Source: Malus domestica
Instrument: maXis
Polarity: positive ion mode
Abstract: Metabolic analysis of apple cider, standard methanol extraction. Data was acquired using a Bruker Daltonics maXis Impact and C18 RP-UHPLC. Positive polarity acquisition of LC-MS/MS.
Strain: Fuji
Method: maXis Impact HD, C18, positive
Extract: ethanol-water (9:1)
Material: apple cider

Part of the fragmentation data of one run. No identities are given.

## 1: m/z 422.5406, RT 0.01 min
98.976 (92), 112.992 (95), 131.002 (977), 134.998 (54), 149.013 (999), 153.006 (64), 167.023 (451), 185.011 (67), 203.025 (45), 221.032 (106), 239.046 (47), 247.937 (75), 267.937 (51), 277.060 (125), 290.926 (40), 291.935 (42), 311.948 (49), 331.958 (77), 333.951 (51), 351.961 (44), 393.967 (157), 413.980 (48), 415.968 (69)

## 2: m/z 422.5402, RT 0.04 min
86.976 (64), 98.977 (98), 112.989 (102), 116.985 (81), 118.999 (51), 131.002 (719), 132.005 (103), 134.996 (66), 149.012 (999), 153.006 (80), 167.023 (519), 185.037 (44), 203.023 (114), 221.035 (172), 239.046 (49), 245.942 (48), 277.061 (184), 288.993 (64), 291.936 (55), 297.996 (43), 309.949 (48), 317.997 (46), 331.954 (63), 371.960 (53), 377.017 (53), 393.973 (141), 413.975 (62), 415.973 (66)

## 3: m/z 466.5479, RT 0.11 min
110.975 (398), 131.003 (999), 149.012 (628), 167.023 (558), 170.998 (297), 189.005 (476), 191.021 (402)

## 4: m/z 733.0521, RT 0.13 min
115.035 (30), 131.003 (252), 149.013 (362), 167.023 (134), 169.021 (26), 376.449 (31), 376.743 (34), 377.018 (301), 386.025 (64), 397.025 (42), 540.010 (23), 602.022 (128), 621.955 (58), 622.029 (999), 623.037 (117), 640.962 (22), 644.016 (229), 697.992 (36)

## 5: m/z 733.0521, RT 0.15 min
100.993 (23), 115.036 (44), 131.002 (291), 149.013 (459), 153.007 (26), 167.023 (180), 169.019 (31), 223.052 (36), 376.735 (38), 377.019 (377), 386.021 (76), 387.025 (22), 397.027 (41), 601.866 (22), 602.023 (79), 622.031 (999), 623.033 (141), 624.036 (38), 641.012 (29), 644.010 (252)

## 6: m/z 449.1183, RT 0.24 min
98.976 (52), 116.986 (26), 134.997 (25), 158.996 (49), 161.013 (56), 177.007 (46), 179.024 (52), 191.024 (47), 197.033 (55), 221.033 (156), 239.045 (508), 240.046 (49), 257.054 (233), 258.060 (27), 267.040 (270), 268.983 (999), 269.987 (66), 270.977 (56), 285.051 (60), 403.113 (359), 404.115 (40)

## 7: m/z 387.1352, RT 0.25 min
119.019 (74), 122.924 (315), 139.025 (48), 145.035 (35), 157.036 (109), 161.029 (55), 165.044 (29), 175.045 (97), 202.061 (340), 203.064 (44), 205.068 (928), 206.060 (49), 206.887 (69), 206.945 (57), 223.067 (560), 224.069 (89), 225.065 (74), 241.077 (290), 242.081 (61), 243.080 (28), 265.076 (170), 267.079 (36), 279.093 (199), 280.094 (40), 281.089 (27), 291.092 (27), 295.086 (44), 387.135 (999)

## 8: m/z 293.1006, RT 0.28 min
98.975 (60), 111.021 (58), 116.986 (34), 119.018 (51), 120.026 (169), 126.026 (39), 129.031 (279), 132.027 (32), 134.024 (66), 138.036 (175), 141.032 (76), 147.032 (69), 148.040 (39), 150.037 (104), 156.037 (226), 157.040 (38), 162.037 (50), 163.045 (43), 165.042 (90), 171.043 (178), 177.007 (33), 184.050 (44), 193.056 (166), 202.061 (999), 203.063 (33), 221.034 (50), 239.045 (91), 257.056 (43)

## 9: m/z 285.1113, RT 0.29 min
103.032 (42), 111.029 (55), 112.036 (39), 119.019 (55), 124.036 (88), 126.035 (64), 130.044 (56), 133.042 (123), 139.043 (86), 140.049 (40), 142.048 (97), 143.019 (60), 148.048 (157), 154.049 (64), 157.036 (87), 161.030 (64), 163.053 (140), 175.046 (74), 176.061 (53), 185.066 (171), 194.072 (999), 195.072 (149), 202.061 (55), 205.057 (100), 223.067 (243), 224.069 (58), 225.065 (49), 241.078 (119)

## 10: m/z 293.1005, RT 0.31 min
98.976 (69), 111.021 (107), 119.018 (74), 120.026 (202), 128.023 (43), 129.032 (337), 134.024 (51), 138.037 (220), 141.033 (73), 143.029 (38), 147.032 (72), 148.040 (55), 149.030 (37), 150.038 (93), 156.037 (281), 157.037 (102), 161.013 (41), 162.039 (49), 163.045 (58), 165.042 (87), 171.042 (183), 175.045 (123), 177.007 (41), 193.057 (199), 202.061 (999), 221.033 (53), 223.065 (62), 239.044 (101)

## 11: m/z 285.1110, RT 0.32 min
111.029 (75), 112.036 (79), 118.086 (204), 119.022 (101), 120.027 (69), 121.039 (75), 124.039 (111), 129.033 (91), 130.038 (97), 133.042 (220), 139.043 (148), 142.049 (106), 143.020 (87), 148.047 (186), 156.065 (99), 157.040 (147), 161.031 (108), 163.051 (143), 185.066 (179), 186.078 (82), 194.071 (999), 195.072 (101), 196.042 (174), 202.061 (145), 205.058 (135), 223.066 (330), 224.066 (81), 241.078 (111)

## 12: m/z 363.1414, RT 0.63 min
86.035 (172), 98.976 (42), 113.072 (69), 147.044 (77), 148.021 (44), 150.055 (65), 156.038 (44), 167.024 (44), 177.002 (44), 177.018 (49), 183.086 (41), 191.026 (69), 202.060 (99), 203.055 (48), 205.067 (63), 209.033 (103), 219.015 (48), 220.120 (41), 237.030 (95), 239.044 (43), 255.038 (70), 260.104 (307), 261.106 (46), 276.104 (43), 278.114 (395), 279.114 (52), 304.094 (999), 305.098 (170)

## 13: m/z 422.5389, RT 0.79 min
112.992 (123), 128.069 (197), 129.056 (132), 131.003 (699), 137.062 (107), 149.013 (999), 167.025 (488), 191.026 (129), 205.068 (240), 209.038 (119), 221.036 (109), 239.052 (110), 243.048 (185), 321.107 (205), 403.117 (127)

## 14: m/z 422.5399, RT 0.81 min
98.973 (137), 100.991 (117), 112.993 (121), 121.065 (128), 131.002 (999), 137.060 (220), 149.012 (888), 167.022 (612), 205.069 (424), 239.044 (121), 243.051 (146), 277.058 (144), 321.107 (220), 331.952 (115)

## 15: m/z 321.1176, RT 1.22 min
116.965 (84), 128.966 (52), 131.004 (68), 134.974 (113), 145.088 (82), 148.989 (156), 150.969 (66), 158.978 (95), 162.989 (99), 163.011 (60), 164.986 (999), 167.023 (72), 177.019 (70), 187.008 (109), 189.023 (61), 199.003 (55), 202.996 (89), 203.024 (85), 205.014 (160), 206.994 (126), 221.007 (49), 228.977 (52), 229.016 (59), 230.018 (63), 230.997 (50), 247.012 (52), 261.040 (115), 263.027 (49)

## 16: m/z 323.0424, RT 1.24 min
116.965 (172), 131.002 (81), 134.975 (86), 145.087 (65), 146.973 (91), 147.044 (43), 148.990 (297), 156.995 (56), 162.990 (76), 163.040 (87), 164.984 (999), 165.986 (70), 166.986 (62), 174.972 (53), 177.021 (95), 187.002 (45), 199.011 (62), 203.003 (105), 203.036 (50), 204.007 (42), 205.019 (146), 206.998 (89), 207.052 (58), 213.126 (55), 229.016 (62), 231.039 (56), 261.042 (103), 263.024 (56)

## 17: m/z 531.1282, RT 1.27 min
121.027 (41), 130.052 (45), 145.061 (999), 146.065 (56), 160.010 (45), 179.015 (108), 194.029 (69), 195.011 (303), 207.014 (91), 208.044 (42), 236.037 (88), 237.028 (38), 251.070 (48), 264.033 (453), 265.035 (108), 295.062 (52), 322.041 (62)

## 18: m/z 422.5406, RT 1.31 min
98.973 (146), 100.993 (91), 131.001 (999), 149.012 (702), 150.017 (77), 167.022 (418), 209.033 (89), 221.032 (87), 239.048 (96), 277.025 (84), 295.061 (93), 393.971 (137), 411.986 (81), 413.977 (164)

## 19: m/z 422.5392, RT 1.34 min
98.975 (184), 112.993 (211), 116.987 (74), 119.001 (84), 131.002 (940), 137.010 (69), 149.012 (999), 167.022 (434), 221.037 (119), 267.950 (69), 295.063 (156), 317.994 (69), 331.958 (98), 351.954 (74), 393.969 (91)

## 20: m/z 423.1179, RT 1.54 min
101.022 (20), 129.056 (32), 131.002 (32), 147.012 (25), 149.012 (70), 156.020 (20), 156.983 (26), 161.029 (22), 167.023 (39), 174.993 (39), 185.013 (157), 193.002 (54), 203.024 (478), 204.026 (31), 221.034 (999), 222.037 (59), 231.019 (23), 239.044 (215), 240.047 (25), 249.030 (64), 254.993 (31), 267.039 (36), 277.060 (682), 278.064 (66), 295.069 (45), 331.070 (98), 349.080 (55)

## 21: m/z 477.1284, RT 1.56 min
123.044 (154), 156.980 (21), 164.986 (27), 165.055 (92), 174.992 (30), 181.036 (32), 185.013 (165), 193.003 (39), 201.044 (30), 202.043 (137), 203.023 (492), 204.027 (34), 211.045 (106), 220.049 (26), 221.034 (999), 222.038 (79), 239.044 (199), 254.996 (24), 257.034 (138), 275.045 (31), 303.040 (36), 329.031 (54), 331.071 (405), 332.074 (55), 349.081 (210), 350.085 (28), 403.071 (28), 421.080 (22)

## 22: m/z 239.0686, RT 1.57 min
84.996 (103), 97.005 (95), 101.024 (791), 103.006 (207), 106.010 (379), 110.976 (328), 112.010 (187), 115.014 (531), 121.017 (422), 128.986 (404), 129.055 (194), 133.017 (218), 138.009 (174), 138.971 (96), 142.021 (90), 147.013 (795), 156.018 (694), 156.982 (492), 159.034 (86), 161.028 (199), 165.008 (160), 174.993 (771), 177.042 (105), 185.013 (141), 193.003 (999), 203.024 (333), 211.012 (137), 221.034 (753)

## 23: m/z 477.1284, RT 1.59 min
123.044 (133), 156.982 (25), 164.984 (26), 165.056 (82), 174.992 (30), 181.035 (35), 185.013 (163), 193.004 (39), 201.043 (34), 202.042 (133), 203.023 (489), 204.028 (32), 211.044 (82), 220.050 (29), 221.034 (999), 222.038 (73), 239.044 (215), 257.034 (146), 275.044 (33), 303.038 (39), 311.021 (22), 329.032 (44), 331.071 (383), 332.075 (46), 349.081 (189), 350.083 (22), 403.072 (24)

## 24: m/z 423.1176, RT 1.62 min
129.054 (24), 131.002 (33), 149.013 (54), 167.023 (35), 174.991 (28), 185.013 (146), 193.001 (50), 203.023 (480), 204.028 (41), 221.034 (999), 222.038 (73), 239.044 (205), 249.029 (91), 254.997 (29), 267.042 (45), 277.061 (734), 278.064 (58), 295.072 (37), 331.072 (98), 349.082 (43)

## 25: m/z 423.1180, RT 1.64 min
131.001 (41), 149.012 (48), 156.981 (24), 161.031 (20), 167.025 (36), 174.991 (42), 185.013 (176), 193.002 (54), 203.024 (460), 204.027 (31), 221.034 (999), 222.038 (68), 223.036 (22), 239.045 (196), 249.029 (87), 254.995 (25), 267.039 (26), 277.060 (695), 278.064 (70), 295.069 (31), 331.070 (82), 349.081 (44)

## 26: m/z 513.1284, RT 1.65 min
156.982 (23), 174.992 (28), 185.013 (172), 193.003 (40), 203.024 (470), 204.028 (42), 207.020 (29), 221.034 (999), 222.038 (82), 236.985 (29), 239.044 (234), 240.046 (30), 245.031 (29), 254.996 (47), 256.993 (21), 257.051 (24), 277.060 (170), 295.065 (38), 303.038 (35), 311.021 (60), 329.033 (164), 330.035 (35), 331.071 (487), 332.074 (64), 335.108 (27), 349.082 (211), 350.086 (50), 367.080 (59)

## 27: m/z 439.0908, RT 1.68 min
116.963 (131), 134.976 (134), 146.976 (70), 148.992 (72), 162.989 (86), 164.986 (999), 165.988 (89), 173.999 (117), 174.972 (83), 175.003 (146), 192.009 (67), 193.016 (581), 203.026 (84), 209.044 (68), 218.998 (205), 221.034 (179), 232.005 (70), 246.991 (407), 249.042 (157), 257.011 (69), 257.063 (112), 291.037 (76), 293.033 (784), 295.037 (77), 301.004 (87), 311.044 (148), 319.012 (91), 347.045 (114)

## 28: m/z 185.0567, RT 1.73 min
56.967 (79), 84.016 (296), 93.021 (999), 99.022 (179), 100.992 (66), 101.021 (54), 102.025 (102), 110.977 (116), 112.029 (224), 115.010 (53), 120.024 (72), 125.020 (45), 128.986 (89), 131.002 (197), 133.016 (39), 134.024 (112), 138.971 (41), 146.997 (149), 149.013 (232), 156.981 (141), 165.007 (53), 167.020 (58), 174.993 (125)

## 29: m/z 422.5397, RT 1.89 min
131.003 (246), 149.013 (246), 167.023 (138), 177.044 (40), 185.013 (154), 193.001 (48), 203.023 (395), 205.030 (28), 217.123 (28), 221.034 (999), 222.040 (47), 227.075 (58), 231.020 (38), 239.045 (189), 243.085 (160), 249.031 (145), 249.067 (32), 275.023 (36), 277.059 (597), 278.063 (44), 289.064 (29), 295.062 (53), 296.064 (55), 331.071 (46), 349.080 (31), 393.967 (54)

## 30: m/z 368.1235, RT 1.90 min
98.976 (75), 101.023 (41), 129.053 (37), 131.001 (84), 149.014 (80), 151.038 (33), 158.994 (49), 167.024 (70), 177.008 (47), 185.015 (122), 193.007 (69), 199.114 (59), 203.023 (453), 221.033 (999), 222.039 (90), 227.075 (40), 239.043 (228), 244.053 (37), 249.029 (69), 249.073 (109), 267.041 (50), 273.079 (39), 277.060 (633), 278.063 (51), 295.069 (42), 309.109 (38), 335.079 (36)

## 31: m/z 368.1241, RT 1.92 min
97.029 (35), 129.056 (44), 131.004 (42), 149.013 (87), 158.997 (36), 167.023 (57), 174.993 (67), 177.044 (47), 185.011 (134), 193.003 (87), 200.116 (33), 203.023 (637), 217.124 (31), 221.034 (999), 222.039 (42), 227.075 (55), 239.044 (257), 240.047 (36), 249.029 (77), 249.070 (108), 267.040 (58), 277.060 (456), 278.065 (91), 291.092 (33), 309.101 (51)

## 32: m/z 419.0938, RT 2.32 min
131.001 (168), 147.045 (83), 149.013 (221), 170.998 (96), 181.037 (72), 185.011 (98), 187.036 (252), 189.008 (200), 203.025 (238), 213.011 (215), 221.036 (263), 231.020 (247), 239.048 (78), 249.029 (266), 251.073 (308), 267.046 (133), 269.081 (523), 270.086 (127), 272.042 (86), 277.058 (178), 295.059 (999), 296.064 (220), 313.073 (181), 317.073 (85), 323.060 (72), 345.047 (115), 363.061 (72), 382.075 (98)

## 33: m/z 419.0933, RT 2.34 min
131.001 (246), 147.045 (93), 149.013 (207), 161.061 (105), 167.024 (243), 170.996 (94), 185.017 (165), 187.038 (191), 189.008 (193), 194.995 (120), 203.024 (230), 213.006 (140), 221.034 (289), 223.078 (133), 231.016 (382), 249.028 (234), 251.072 (259), 269.080 (439), 270.084 (90), 277.056 (186), 295.061 (999), 296.062 (189), 313.073 (186), 317.059 (88), 317.084 (162), 327.041 (98), 382.076 (132), 387.060 (104)

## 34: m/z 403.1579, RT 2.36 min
97.027 (73), 123.117 (92), 145.049 (81), 202.099 (51), 403.157 (999)

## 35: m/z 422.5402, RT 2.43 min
112.991 (165), 131.002 (638), 147.044 (399), 149.012 (535), 155.073 (114), 161.012 (133), 167.022 (413), 185.012 (160), 187.031 (121), 203.023 (558), 204.982 (110), 221.034 (999), 239.043 (191), 249.032 (166), 277.061 (741), 309.078 (354), 393.971 (243), 415.969 (152)

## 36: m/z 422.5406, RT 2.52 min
98.974 (153), 126.053 (107), 127.041 (109), 131.001 (980), 135.001 (145), 147.044 (212), 149.012 (999), 162.038 (295), 167.022 (457), 185.012 (174), 189.004 (159), 203.022 (459), 204.047 (266), 221.034 (740), 231.027 (216), 238.111 (208), 239.043 (187), 249.028 (124), 250.052 (231), 267.038 (110), 277.059 (547), 282.089 (119), 295.061 (140), 309.041 (125), 309.075 (459), 331.959 (130)

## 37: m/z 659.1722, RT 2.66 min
146.063 (47), 147.043 (54), 158.061 (145), 259.070 (93), 292.061 (90), 294.075 (64), 295.062 (46), 301.080 (45), 305.075 (84), 318.077 (999), 319.079 (145), 328.068 (43), 335.110 (99), 346.065 (112), 347.078 (65), 381.106 (148), 382.116 (59), 387.094 (73), 405.111 (55), 405.177 (202), 421.094 (56), 421.144 (70), 431.085 (45), 439.153 (88), 449.091 (111), 450.107 (43), 467.109 (121)

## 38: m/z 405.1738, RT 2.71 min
119.051 (52), 123.079 (110), 147.044 (199), 149.096 (86), 164.984 (63), 185.081 (50), 207.136 (48), 210.004 (103), 267.035 (62), 323.123 (50), 405.174 (999)

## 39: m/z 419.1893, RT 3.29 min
97.029 (26), 98.975 (20), 131.003 (52), 149.013 (54), 163.041 (46), 167.024 (37), 174.075 (17), 177.009 (32), 185.011 (20), 201.011 (18), 202.108 (19), 203.027 (21), 221.034 (28), 227.078 (17), 237.030 (26), 239.042 (17), 249.028 (20), 255.041 (26), 257.108 (17), 277.058 (22), 287.147 (32), 295.059 (25), 309.068 (16), 321.125 (30), 323.059 (38), 365.150 (22), 417.285 (59), 419.189 (999)

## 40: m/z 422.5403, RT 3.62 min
98.975 (298), 119.002 (208), 131.003 (705), 145.050 (197), 149.013 (999), 167.023 (846), 185.012 (167), 202.105 (199), 203.023 (488), 221.032 (429), 238.053 (149), 239.047 (301), 277.061 (488), 313.050 (149), 329.013 (170), 331.052 (206), 347.021 (167)

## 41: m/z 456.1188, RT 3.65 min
85.029 (65), 97.029 (74), 107.049 (149), 109.029 (38), 127.039 (56), 145.050 (45), 149.059 (29), 169.051 (60), 175.032 (53), 185.040 (30), 225.010 (33), 237.029 (23), 238.049 (84), 243.017 (46), 247.055 (104), 261.024 (22), 275.092 (59), 295.028 (30), 297.076 (79), 313.038 (233), 314.043 (44), 331.049 (999), 332.054 (178), 333.051 (44), 335.044 (23), 349.060 (795), 350.065 (171), 373.060 (28)

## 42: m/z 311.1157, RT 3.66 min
85.029 (157), 97.027 (186), 107.049 (999), 120.062 (139), 126.064 (181), 129.068 (225), 166.115 (126), 169.050 (135), 175.034 (171), 175.066 (127), 175.118 (373), 184.122 (302), 193.076 (209), 201.008 (215), 203.095 (252), 206.999 (150), 219.021 (234), 219.093 (116), 221.035 (115), 221.106 (497), 225.008 (402), 238.050 (129), 239.116 (275), 239.177 (161), 243.019 (693), 247.057 (140), 261.028 (330), 295.031 (116)

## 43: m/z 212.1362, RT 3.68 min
69.071 (57), 75.011 (92), 84.016 (241), 93.021 (864), 98.975 (109), 99.019 (135), 112.992 (93), 131.002 (816), 134.024 (112), 139.069 (113), 143.040 (49), 148.077 (215), 149.013 (999), 156.986 (53), 161.046 (50), 167.024 (524), 174.993 (114), 175.064 (76), 193.002 (199), 203.021 (66), 207.090 (49)

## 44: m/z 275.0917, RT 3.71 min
98.975 (77), 107.049 (999), 110.973 (54), 115.008 (50), 121.106 (52), 128.984 (80), 131.003 (95), 133.015 (58), 140.995 (54), 146.997 (174), 149.012 (123), 156.981 (104), 165.010 (67), 167.023 (49), 169.051 (130), 174.991 (147), 177.045 (51), 193.005 (73), 203.025 (223), 211.020 (51), 221.034 (612), 239.045 (67)

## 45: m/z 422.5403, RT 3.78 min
123.044 (999), 124.048 (56), 131.003 (64), 137.058 (101), 145.048 (42), 149.013 (152), 156.026 (41), 157.032 (35), 165.055 (886), 166.058 (62), 167.025 (75), 177.012 (38), 179.047 (43), 185.046 (74), 192.038 (45), 202.051 (61), 202.105 (46), 203.020 (94), 206.052 (67), 211.097 (163), 215.059 (284), 216.068 (134), 221.034 (148), 224.063 (48), 239.040 (70), 277.059 (101), 285.068 (62), 420.110 (149)

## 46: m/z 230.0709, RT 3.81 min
91.053 (24), 119.050 (28), 123.044 (999), 124.049 (52), 137.062 (46), 147.045 (26), 148.989 (25), 149.011 (20), 160.029 (25), 160.990 (60), 165.057 (55), 179.003 (187), 181.036 (21), 185.015 (20), 197.013 (241), 203.001 (90), 204.004 (23), 211.030 (69), 215.025 (117), 221.011 (144)

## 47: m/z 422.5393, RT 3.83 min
98.976 (80), 100.990 (57), 112.989 (90), 116.987 (64), 123.116 (67), 131.002 (999), 137.058 (74), 143.096 (64), 145.049 (79), 147.044 (107), 149.012 (944), 167.023 (477), 185.012 (86), 193.010 (55), 202.109 (163), 203.025 (347), 221.034 (804), 222.039 (69), 239.043 (224), 249.028 (66), 277.060 (395), 278.068 (94), 287.111 (57), 290.925 (81), 377.024 (88), 393.970 (103), 413.977 (114), 415.969 (64)

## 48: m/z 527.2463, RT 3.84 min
107.051 (41), 130.999 (49), 149.013 (85), 221.035 (40), 323.059 (30), 335.099 (41), 367.047 (30), 378.221 (33), 383.026 (31), 385.050 (34), 525.158 (39), 525.230 (999), 527.247 (541)

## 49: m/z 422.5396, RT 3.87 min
98.976 (112), 112.991 (143), 116.985 (75), 131.001 (590), 149.012 (999), 167.023 (516), 168.029 (78), 185.016 (220), 202.108 (80), 203.025 (276), 221.034 (651), 239.044 (172), 249.028 (110), 277.059 (602), 291.939 (71), 295.071 (76), 311.082 (134), 333.061 (291), 367.041 (98), 373.965 (90), 385.045 (135), 393.972 (106), 413.977 (133)

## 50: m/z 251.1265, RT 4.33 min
98.977 (50), 105.044 (36), 107.049 (999), 108.051 (48), 112.990 (52), 118.065 (36), 131.000 (104), 137.018 (72), 139.007 (53), 144.082 (30), 146.023 (33), 146.997 (28), 149.011 (157), 157.019 (75), 160.075 (35), 167.024 (101), 169.048 (29), 175.031 (89), 182.996 (42), 193.003 (45), 201.008 (99), 203.042 (39), 206.996 (100), 219.018 (81), 225.007 (286), 226.012 (58), 243.018 (449), 244.022 (59)

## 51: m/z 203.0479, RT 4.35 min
77.039 (57), 93.020 (39), 95.049 (43), 98.977 (38), 105.046 (62), 107.049 (999), 108.054 (74), 120.997 (28), 128.985 (29), 131.003 (86), 139.006 (49), 140.988 (28), 146.024 (24), 146.995 (25), 149.013 (87), 151.039 (34), 156.987 (27), 157.018 (38), 163.009 (59), 167.021 (38), 175.031 (45), 179.005 (26), 181.014 (34), 182.999 (41), 188.987 (60), 197.010 (31), 199.030 (31), 201.009 (54)
